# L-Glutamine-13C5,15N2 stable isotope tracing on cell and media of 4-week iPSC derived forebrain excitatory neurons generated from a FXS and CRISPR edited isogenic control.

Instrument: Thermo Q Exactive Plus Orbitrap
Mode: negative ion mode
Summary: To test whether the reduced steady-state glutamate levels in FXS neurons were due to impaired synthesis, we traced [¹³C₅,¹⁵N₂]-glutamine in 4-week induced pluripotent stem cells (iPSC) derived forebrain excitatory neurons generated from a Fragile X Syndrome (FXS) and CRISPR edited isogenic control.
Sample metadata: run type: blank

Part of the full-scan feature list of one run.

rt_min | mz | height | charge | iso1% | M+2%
0.08 | 166.053 | 1.1e6 | - | - | -
0.23 | 166.053 | 9.5e5 | - | - | -
0.23 | 89.023 | 7.9e5 | - | - | -
0.28 | 101.023 | 1.1e6 | - | - | -
0.33 | 166.053 | 1.0e6 | - | - | -
0.40 | 101.023 | 1.3e6 | - | - | -
0.42 | 116.927 | 1.3e6 | - | - | -
0.47 | 166.053 | 1.1e6 | - | - | -
0.62 | 109.039 | 6.8e5 | - | - | -
0.72 | 166.053 | 1.1e6 | - | - | -
0.76 | 109.039 | 7.1e5 | - | - | -
0.81 | 166.053 | 1.1e6 | - | - | -
0.81 | 89.023 | 7.0e5 | - | - | -
0.86 | 94.979 | 2.0e6 | 1 | 1 | -
0.86 | 114.055 | 8.7e5 | - | - | -
1.03 | 89.023 | 7.4e5 | - | - | -
1.08 | 166.053 | 1.1e6 | - | - | -
1.23 | 101.023 | 1.2e6 | - | - | -
1.23 | 89.023 | 7.3e5 | - | - | -
1.27 | 166.053 | 1.1e6 | - | - | -
1.32 | 109.039 | 5.7e5 | - | - | -
1.52 | 89.023 | 7.3e5 | - | - | -
1.54 | 101.023 | 1.1e6 | - | - | -
1.54 | 114.055 | 8.8e5 | - | - | -
1.61 | 166.053 | 1.1e6 | - | - | -
1.61 | 109.039 | 7.8e5 | - | - | -
1.64 | 83.024 | 9.8e5 | 1 | 4 | -
1.64 | 132.056 | 6.6e5 | - | - | -
1.71 | 114.055 | 8.8e5 | - | - | -
1.76 | 166.053 | 1.1e6 | - | - | -
1.78 | 109.039 | 7.6e5 | - | - | -
1.91 | 265.148 | 1.2e6 | 1 | 12 | 4
1.95 | 165.040 | 2.4e6 | 1 | 5 | 6
1.95 | 239.059 | 1.8e6 | 1 | 2 | 10
1.95 | 223.028 | 1.1e6 | - | - | -
1.95 | 313.079 | 9.1e5 | - | - | -
1.95 | 89.023 | 7.2e5 | - | - | -
1.95 | 91.021 | 6.7e5 | - | - | -
2.00 | 252.073 | 5.6e5 | 1 | 8 | 8
2.03 | 236.096 | 1.5e6 | 1 | 10 | 4
2.05 | 353.049 | 1.3e6 | 1 | 18 | 4
2.10 | 365.118 | 1.2e7 | 1 | 18 | 4
2.10 | 287.140 | 1.9e6 | 1 | 16 | 2
2.17 | 157.122 | 1.9e6 | 1 | 9 | -
2.18 | 699.217 | 6.4e5 | 1 | 29 | 12
2.22 | 192.048 | 4.5e7 | 1 | 10 | 4
2.22 | 333.092 | 2.5e7 | 1 | 17 | 4
2.22 | 289.102 | 9.2e6 | 1 | 17 | 5
2.22 | 114.055 | 9.3e5 | - | - | -
2.22 | 117.033 | 6.8e5 | 1 | 9 | -
2.22 | 74.006 | 5.7e5 | - | - | -
2.22 | 667.191 | 2.1e6 | 1 | 36 | 10
2.24 | 277.018 | 6.5e5 | 1 | 15 | 4
2.24 | 143.107 | 6.4e5 | 1 | 12 | -
2.29 | 166.053 | 9.2e5 | - | - | -
2.39 | 166.053 | 1.0e6 | - | - | -
2.44 | 213.963 | 1.3e6 | 1 | 7 | 7
2.44 | 255.114 | 1.1e6 | 1 | 15 | -
2.46 | 454.166 | 1.1e6 | 1 | 22 | 3
2.46 | 115.075 | 7.7e5 | 1 | 6 | -
2.46 | 526.166 | 1.9e6 | 1 | 30 | 5
2.48 | 285.092 | 8.4e6 | 2 | 29 | -
2.48 | 493.213 | 2.1e6 | 1 | 26 | 3
2.48 | 464.186 | 7.6e5 | 1 | 26 | 5
2.48 | 118.903 | 7.0e5 | - | - | -
2.48 | 286.089 | 6.3e5 | 2 | 27 | -
2.49 | 571.191 | 6.3e6 | 1 | 29 | 8
2.51 | 513.155 | 2.2e7 | 1 | 25 | 3
2.53 | 135.044 | 1.6e6 | 1 | 9 | -
2.53 | 109.039 | 7.9e5 | - | - | -
2.56 | 116.906 | 6.7e5 | - | - | -
2.58 | 114.055 | 8.3e5 | - | - | -
2.63 | 101.023 | 1.4e6 | - | - | -
2.65 | 192.066 | 1.0e6 | - | - | -
2.65 | 114.055 | 8.5e5 | - | - | -
2.75 | 166.053 | 9.2e5 | - | - | -
2.77 | 132.056 | 7.6e5 | - | - | -
2.90 | 106.040 | 2.9e6 | - | - | -
2.90 | 109.039 | 8.6e5 | - | - | -
2.94 | 114.055 | 9.9e5 | - | - | -
2.94 | 166.053 | 8.4e5 | - | - | -
3.09 | 867.213 | 1.1e6 | 1 | 46 | 18
3.09 | 130.086 | 9.5e5 | - | - | -
3.11 | 176.020 | 8.7e5 | 2 | 22 | -
3.12 | 353.049 | 1.9e7 | 1 | 21 | 4
3.21 | 126.935 | 8.8e5 | - | - | -
3.23 | 121.040 | 2.6e6 | 1 | 6 | -
3.23 | 128.932 | 5.8e5 | - | - | -
3.33 | 166.053 | 9.5e5 | - | - | -
3.38 | 183.066 | 1.2e6 | 1 | 10 | -
3.40 | 114.055 | 7.6e5 | - | - | -
3.47 | 166.053 | 1.1e6 | - | - | -
3.55 | 166.053 | 1.1e6 | - | - | -
3.62 | 114.055 | 9.6e5 | - | - | -
3.62 | 248.998 | 7.5e5 | 1 | 12 | 4
3.74 | 154.014 | 1.5e6 | 1 | 6 | -
3.84 | 106.040 | 4.2e6 | 1 | 6 | 3
3.84 | 166.050 | 2.2e6 | 1 | 9 | -
3.84 | 107.035 | 1.9e6 | 1 | 5 | -
3.84 | 83.024 | 1.1e6 | - | - | -
3.84 | 109.039 | 1.1e6 | - | - | -
3.84 | 132.056 | 1.0e6 | 1 | 8 | -
3.84 | 145.051 | 7.8e5 | 1 | 8 | 7
3.84 | 138.055 | 6.3e5 | 1 | 8 | -
3.84 | 91.029 | 6.2e5 | 1 | 5 | -
3.86 | 265.050 | 1.5e6 | 1 | 8 | 2
3.93 | 130.086 | 1.2e6 | - | - | -
4.32 | 89.023 | 1.0e6 | 1 | 4 | -
4.34 | 249.055 | 7.4e6 | 1 | 8 | 1
4.34 | 219.044 | 1.2e6 | - | - | -
4.34 | 91.029 | 5.7e5 | - | - | -
4.40 | 259.120 | 1.4e6 | - | - | -
4.42 | 218.103 | 1.9e7 | 1 | 10 | 1
4.42 | 437.214 | 7.4e5 | 1 | 22 | 4
4.44 | 438.134 | 6.4e5 | 1 | 23 | 4
4.46 | 130.086 | 1.0e6 | - | - | -
4.49 | 82.953 | 7.6e5 | - | - | -
4.51 | 83.024 | 1.1e6 | - | - | -
4.51 | 109.039 | 1.0e6 | - | - | -
4.51 | 145.051 | 6.6e5 | 1 | 8 | 6
4.54 | 236.093 | 2.1e6 | 1 | 15 | -
4.61 | 228.127 | 4.1e6 | - | - | -
4.61 | 83.024 | 9.2e5 | - | - | -
4.65 | 703.213 | 1.8e6 | 1 | 39 | 14
4.68 | 229.134 | 5.8e6 | - | - | -
4.73 | 307.113 | 3.4e7 | 1 | 16 | 4
4.73 | 678.235 | 3.1e6 | 1 | 34 | 9
4.73 | 83.024 | 9.6e5 | - | - | -
4.73 | 230.138 | 9.4e5 | 1 | 7 | -
4.73 | 273.125 | 9.3e5 | - | - | -
4.73 | 653.258 | 7.2e5 | 1 | 35 | 9
4.73 | 351.102 | 6.4e5 | - | - | -
4.75 | 326.125 | 1.9e7 | 1 | 17 | 2
4.77 | 282.135 | 2.7e6 | 1 | 16 | 2
4.77 | 206.082 | 2.4e6 | 1 | 12 | -
4.77 | 644.250 | 1.1e6 | 1 | 31 | 8
4.77 | 186.092 | 8.2e5 | 1 | 13 | -
4.78 | 619.273 | 6.0e5 | 1 | 29 | -
4.82 | 164.071 | 3.5e7 | 1 | 10 | -
4.82 | 680.155 | 3.1e6 | 1 | 33 | 8
4.82 | 147.044 | 1.2e6 | - | - | -
4.85 | 655.178 | 5.5e6 | 1 | 28 | 6
4.89 | 202.108 | 5.8e6 | 1 | 9 | -
4.89 | 101.023 | 1.8e6 | - | - | -
4.89 | 147.044 | 1.1e6 | - | - | -
4.89 | 89.023 | 9.6e5 | - | - | -
4.89 | 116.070 | 6.6e5 | - | - | -
4.92 | 267.066 | 5.2e6 | 1 | 9 | 1
4.92 | 132.056 | 8.1e5 | - | - | -
4.94 | 83.024 | 7.7e5 | - | - | -
4.94 | 115.075 | 5.9e5 | - | - | -
4.96 | 328.066 | 1.5e6 | - | - | -
4.96 | 114.055 | 1.1e6 | - | - | -
4.96 | 659.103 | 9.9e5 | - | - | -
4.96 | 78.956 | 8.3e5 | - | - | -
4.97 | 329.049 | 2.6e7 | 1 | 14 | 1
4.99 | 106.040 | 4.3e6 | - | - | -
4.99 | 134.046 | 1.8e6 | 1 | 4 | 16
4.99 | 134.044 | 1.0e6 | 1 | 8 | 28
4.99 | 91.029 | 6.5e5 | - | - | -
4.99 | 82.011 | 6.4e5 | - | - | -
5.01 | 328.045 | 2.4e8 | - | - | -
5.01 | 657.098 | 1.8e7 | 1 | 25 | -
5.01 | 621.193 | 1.6e7 | 1 | 27 | 6
5.01 | 73.012 | 6.7e5 | - | - | -
5.01 | 292.140 | 2.8e7 | - | - | -
5.03 | 172.097 | 4.9e6 | 1 | 10 | -
5.03 | 350.027 | 8.0e5 | - | - | -
5.03 | 76.969 | 6.4e5 | - | - | -
5.06 | 152.107 | 6.3e5 | - | - | -
5.06 | 293.144 | 3.8e6 | - | - | -
5.06 | 248.150 | 2.1e6 | 1 | 13 | 2
5.13 | 94.979 | 4.0e6 | - | - | -
5.13 | 89.023 | 3.2e6 | 1 | 4 | -
5.17 | 251.071 | 2.4e6 | 1 | 8 | 4
5.17 | 281.027 | 6.5e5 | - | - | -
5.22 | 94.979 | 4.4e6 | - | - | -
5.22 | 107.035 | 9.9e5 | - | - | -
5.25 | 355.136 | 4.3e6 | 1 | 13 | 2
5.29 | 130.086 | 8.6e7 | 1 | 7 | -
5.29 | 219.077 | 6.9e5 | - | - | -
5.30 | 566.144 | 5.9e5 | 1 | 19 | 9
5.32 | 106.040 | 3.0e6 | - | - | -
5.32 | 530.239 | 2.8e6 | 1 | 22 | 4
5.34 | 114.055 | 1.1e6 | - | - | -
5.36 | 76.969 | 7.7e5 | - | - | -
5.39 | 83.024 | 8.0e5 | - | - | -
5.43 | 79.955 | 3.5e6 | - | - | -
5.43 | 259.073 | 1.2e6 | - | - | -
5.46 | 164.071 | 6.7e5 | - | - | -
5.48 | 114.055 | 1.1e6 | - | - | -
5.51 | 237.067 | 2.4e6 | - | - | -
5.51 | 237.125 | 7.1e5 | - | - | -
5.53 | 79.955 | 9.0e6 | - | - | -
5.53 | 236.971 | 2.3e6 | - | - | -
5.53 | 237.072 | 2.1e6 | - | - | -
5.53 | 240.098 | 9.3e5 | - | - | -
5.53 | 237.061 | 8.5e5 | - | - | -
5.55 | 240.090 | 4.8e6 | 1 | 10 | -
5.55 | 475.174 | 3.0e6 | - | - | -
5.55 | 237.115 | 2.3e6 | - | - | -
5.55 | 237.064 | 1.8e6 | - | - | -
5.55 | 130.090 | 1.8e6 | - | - | -
5.55 | 237.128 | 1.6e6 | - | - | -
5.55 | 235.076 | 1.3e6 | - | - | -
5.55 | 128.034 | 9.3e5 | - | - | -
5.55 | 951.393 | 6.4e5 | 1 | 34 | -
5.56 | 237.208 | 2.4e6 | - | - | -
5.58 | 134.048 | 5.5e6 | - | - | -
5.58 | 93.970 | 6.1e5 | - | - | -
5.58 | 475.190 | 1.3e8 | 1 | 19 | 8
5.60 | 237.091 | 1.2e9 | 1 | 8 | 4
5.60 | 713.290 | 1.4e6 | 1 | 36 | -
5.60 | 130.091 | 8.4e5 | - | - | -
5.60 | 132.090 | 5.7e5 | - | - | -
5.62 | 299.092 | 9.9e5 | - | - | -
5.65 | 131.090 | 4.3e6 | - | - | -
5.65 | 148.043 | 1.8e6 | - | - | -
5.67 | 94.979 | 4.9e6 | - | - | -
5.69 | 237.129 | 8.6e5 | - | - | -
5.69 | 311.100 | 6.1e5 | - | - | -
5.70 | 548.196 | 5.5e6 | 1 | 26 | 10
5.72 | 106.040 | 3.2e6 | - | - | -
5.72 | 190.054 | 9.4e5 | - | - | -
5.72 | 132.055 | 8.3e5 | - | - | -
5.72 | 236.971 | 7.8e5 | - | - | -
5.74 | 516.224 | 1.3e7 | 1 | 22 | 4
5.74 | 148.043 | 5.7e6 | 1 | 6 | 5
5.74 | 310.097 | 4.8e6 | - | - | -
5.74 | 107.035 | 1.6e6 | - | - | -
5.74 | 145.051 | 7.7e5 | - | - | -
5.76 | 203.082 | 6.6e6 | 1 | 11 | -
5.76 | 94.979 | 6.0e6 | - | - | -
5.76 | 188.092 | 2.7e6 | 1 | 10 | -
5.76 | 76.969 | 8.4e5 | - | - | -
5.79 | 116.070 | 6.6e6 | - | - | -
5.79 | 79.955 | 7.1e5 | - | - | -
5.81 | 265.050 | 2.2e6 | - | - | -
5.81 | 150.043 | 1.8e6 | - | - | -
5.83 | 176.001 | 1.7e6 | 1 | 6 | 4
5.83 | 429.176 | 6.9e5 | - | - | -
5.84 | 497.173 | 1.6e6 | - | - | -
5.84 | 565.243 | 7.8e5 | - | - | -
5.86 | 98.023 | 6.5e5 | - | - | -
5.88 | 122.975 | 1.7e6 | - | - | -
5.88 | 603.235 | 1.5e6 | 1 | 28 | 7
5.88 | 365.135 | 1.5e6 | 1 | 18 | 3
5.88 | 352.064 | 9.7e5 | 1 | 13 | 8
5.95 | 158.081 | 4.0e6 | 1 | 7 | -
5.96 | 278.125 | 1.4e7 | 1 | 12 | 2
5.98 | 557.257 | 1.5e6 | 1 | 25 | 6
5.98 | 234.135 | 1.0e6 | - | - | -
6.00 | 106.040 | 4.1e6 | 1 | 5 | 1
6.00 | 107.035 | 1.9e6 | 1 | 3 | -
6.00 | 114.055 | 1.2e6 | - | - | -
6.00 | 132.056 | 1.0e6 | - | - | -
6.00 | 267.066 | 7.8e5 | 1 | 11 | 6
6.02 | 145.051 | 8.3e5 | 1 | 8 | -
6.02 | 91.029 | 6.3e5 | - | - | -
6.05 | 94.979 | 6.3e6 | - | - | -
6.10 | 83.024 | 1.1e6 | - | - | -
6.10 | 91.029 | 6.9e5 | - | - | -
6.12 | 411.057 | 6.0e5 | 1 | 16 | -
6.15 | 94.979 | 6.5e6 | - | - | -
6.29 | 254.104 | 8.5e5 | - | - | -
6.34 | 166.053 | 9.4e5 | - | - | -
6.36 | 76.969 | 1.1e6 | - | - | -
6.39 | 94.979 | 7.6e6 | - | - | -
6.39 | 220.082 | 9.7e5 | - | - | -
6.41 | 116.070 | 5.7e7 | 1 | 6 | -
6.41 | 166.053 | 9.7e5 | 1 | 7 | -
6.41 | 237.124 | 5.8e5 | 1 | 17 | -
6.43 | 172.957 | 2.1e6 | - | - | -
6.43 | 154.946 | 7.2e5 | - | - | -
6.55 | 291.156 | 5.9e5 | - | - | -
6.58 | 107.035 | 1.6e6 | - | - | -
6.58 | 91.029 | 6.2e5 | - | - | -
6.63 | 122.975 | 4.2e6 | - | - | -
6.65 | 114.055 | 5.1e6 | 1 | 6 | -
6.65 | 105.018 | 1.9e6 | - | - | -
6.68 | 545.176 | 8.4e5 | 1 | 29 | 7
6.68 | 405.115 | 7.4e5 | 1 | 19 | 3
6.68 | 685.247 | 7.1e5 | 1 | 32 | 8
6.70 | 252.088 | 4.0e6 | 1 | 9 | -
6.70 | 403.172 | 5.8e5 | 1 | 25 | -
6.72 | 580.219 | 1.6e6 | 1 | 27 | 6
6.74 | 180.066 | 5.1e7 | 1 | 10 | -
6.74 | 140.985 | 1.7e6 | - | - | -
6.74 | 196.061 | 1.1e6 | 1 | 9 | -
6.75 | 383.123 | 4.5e6 | 1 | 20 | 3
6.75 | 399.097 | 5.6e5 | 1 | 19 | 7
6.77 | 94.979 | 6.6e6 | - | - | -
6.77 | 354.032 | 2.8e6 | 1 | 13 | 6
6.77 | 220.101 | 1.2e6 | - | - | -
6.77 | 107.035 | 8.0e5 | - | - | -
6.82 | 253.086 | 4.5e6 | 1 | 9 | 5
6.82 | 202.048 | 8.5e5 | - | - | -
6.94 | 83.024 | 1.0e6 | - | - | -
6.96 | 76.969 | 8.9e5 | - | - | -
6.98 | 342.120 | 1.6e7 | 1 | 17 | 3
6.98 | 298.130 | 1.9e6 | 1 | 15 | 2
6.98 | 685.247 | 1.2e6 | 1 | 33 | 9
6.99 | 222.077 | 2.0e6 | 1 | 12 | 1
7.01 | 190.071 | 8.7e5 | 1 | 8 | -
7.03 | 135.044 | 9.1e5 | 1 | 9 | -
7.06 | 254.104 | 1.4e6 | 1 | 4 | -
7.08 | 296.102 | 6.6e5 | 1 | 5 | 4
7.13 | 164.038 | 2.2e6 | - | - | -
7.18 | 163.024 | 6.4e5 | - | - | -
7.20 | 323.079 | 1.4e6 | 1 | 11 | 3
7.22 | 293.049 | 8.4e5 | 1 | 7 | -
7.25 | 106.040 | 6.1e6 | 1 | 6 | 2
7.25 | 107.035 | 2.6e6 | 1 | 5 | -
7.25 | 109.039 | 1.6e6 | 1 | 7 | -
7.25 | 132.056 | 1.4e6 | - | - | -
7.25 | 145.051 | 1.3e6 | - | - | -
7.25 | 131.035 | 7.8e5 | - | - | -
7.25 | 148.051 | 7.3e5 | - | - | -
7.25 | 92.024 | 6.1e5 | - | - | -
7.25 | 171.067 | 5.9e5 | - | - | -
7.25 | 120.056 | 5.9e5 | - | - | -
7.25 | 118.040 | 5.6e5 | - | - | -
7.25 | 121.051 | 5.6e5 | - | - | -
7.25 | 157.051 | 5.5e5 | - | - | -
7.27 | 278.057 | 2.1e6 | - | - | -
7.27 | 98.965 | 8.7e5 | - | - | -
7.28 | 279.053 | 8.4e6 | 1 | 8 | 2
7.30 | 135.029 | 1.0e8 | 1 | 0 | 1
7.30 | 136.032 | 4.7e6 | - | - | -
7.30 | 75.007 | 1.8e6 | - | - | -
7.30 | 165.039 | 1.4e6 | 1 | 7 | -
7.30 | 209.060 | 6.5e5 | - | - | -
7.30 | 253.086 | 4.5e6 | 1 | 8 | 4
7.30 | 529.162 | 7.6e5 | 1 | 18 | 9
7.32 | 92.927 | 8.8e5 | - | - | -
7.34 | 239.003 | 3.7e6 | 1 | 3 | 2
7.34 | 311.045 | 1.8e6 | 1 | 8 | 35
7.34 | 316.981 | 1.0e6 | 1 | 11 | 7
7.34 | 238.007 | 8.8e5 | - | - | -
7.34 | 110.060 | 7.8e5 | - | - | -
7.37 | 94.924 | 1.1e6 | - | - | -
7.37 | 362.069 | 8.4e5 | 1 | 17 | 42
7.37 | 326.092 | 2.9e7 | 1 | 12 | 4
7.37 | 312.909 | 7.2e5 | 1 | 24 | 50
7.39 | 208.934 | 5.1e6 | - | - | -
7.39 | 206.049 | 3.0e6 | 1 | 6 | 5
7.39 | 210.931 | 2.1e6 | - | - | -
7.39 | 218.103 | 1.1e6 | - | - | -
7.39 | 172.957 | 7.7e5 | - | - | -
7.41 | 190.071 | 7.0e6 | 1 | 8 | 5
7.41 | 118.050 | 6.0e6 | 1 | 4 | -
7.41 | 96.968 | 4.9e6 | - | - | -
7.41 | 286.912 | 2.0e6 | - | - | -
7.41 | 98.966 | 2.0e6 | - | - | -
7.41 | 232.924 | 1.9e6 | - | - | -
7.41 | 285.046 | 1.7e6 | 1 | 4 | 3
7.41 | 92.927 | 1.6e6 | - | - | -
7.41 | 128.891 | 1.3e6 | 1 | 12 | 110
7.41 | 316.081 | 1.1e6 | 1 | 9 | 35
7.41 | 288.909 | 8.6e5 | - | - | -
7.41 | 198.954 | 8.5e5 | - | - | -
7.41 | 214.048 | 7.5e5 | - | - | -
7.41 | 330.919 | 6.5e5 | 1 | 25 | 54
7.41 | 132.885 | 6.2e5 | - | - | -
7.44 | 217.048 | 1.2e7 | 1 | 7 | 32
7.44 | 318.096 | 6.0e6 | 1 | 11 | 33
7.44 | 130.040 | 1.1e6 | - | - | -
7.44 | 136.050 | 1.1e6 | - | - | -
7.44 | 187.062 | 5.7e5 | - | - | -
7.46 | 129.018 | 9.9e6 | 1 | 6 | -
7.46 | 132.056 | 3.0e6 | - | - | -
7.46 | 181.071 | 2.2e6 | 1 | 7 | -
7.46 | 131.035 | 1.6e6 | - | - | -
7.46 | 118.040 | 1.2e6 | - | - | -
7.46 | 91.029 | 1.1e6 | - | - | -
7.46 | 92.024 | 1.1e6 | - | - | -
7.46 | 85.028 | 1.0e6 | - | - | -
7.46 | 120.056 | 1.0e6 | - | - | -
7.46 | 159.067 | 9.3e5 | - | - | -
7.46 | 175.062 | 9.0e5 | - | - | -
7.46 | 93.008 | 7.8e5 | - | - | -
7.46 | 90.008 | 7.7e5 | - | - | -
7.46 | 202.073 | 6.1e5 | - | - | -
7.46 | 108.019 | 5.7e5 | - | - | -
7.46 | 162.066 | 5.6e5 | - | - | -
7.46 | 172.062 | 5.5e5 | - | - | -
7.49 | 191.019 | 3.2e6 | 1 | 7 | -
7.49 | 89.023 | 2.0e6 | - | - | -
7.49 | 160.841 | 1.1e6 | - | - | -
7.49 | 142.050 | 1.0e6 | - | - | -
7.49 | 162.838 | 9.6e5 | - | - | -
7.49 | 116.034 | 6.6e5 | - | - | -
7.51 | 197.807 | 1.1e6 | - | - | -
7.51 | 195.810 | 9.4e5 | - | - | -
7.51 | 199.804 | 7.2e5 | - | - | -
7.51 | 472.131 | 1.1e6 | 1 | 21 | -
7.51 | 338.063 | 9.5e5 | 1 | 11 | -
7.53 | 379.069 | 8.7e5 | 1 | 11 | -
7.53 | 323.079 | 5.7e5 | - | - | -
7.56 | 109.039 | 2.9e6 | - | - | -
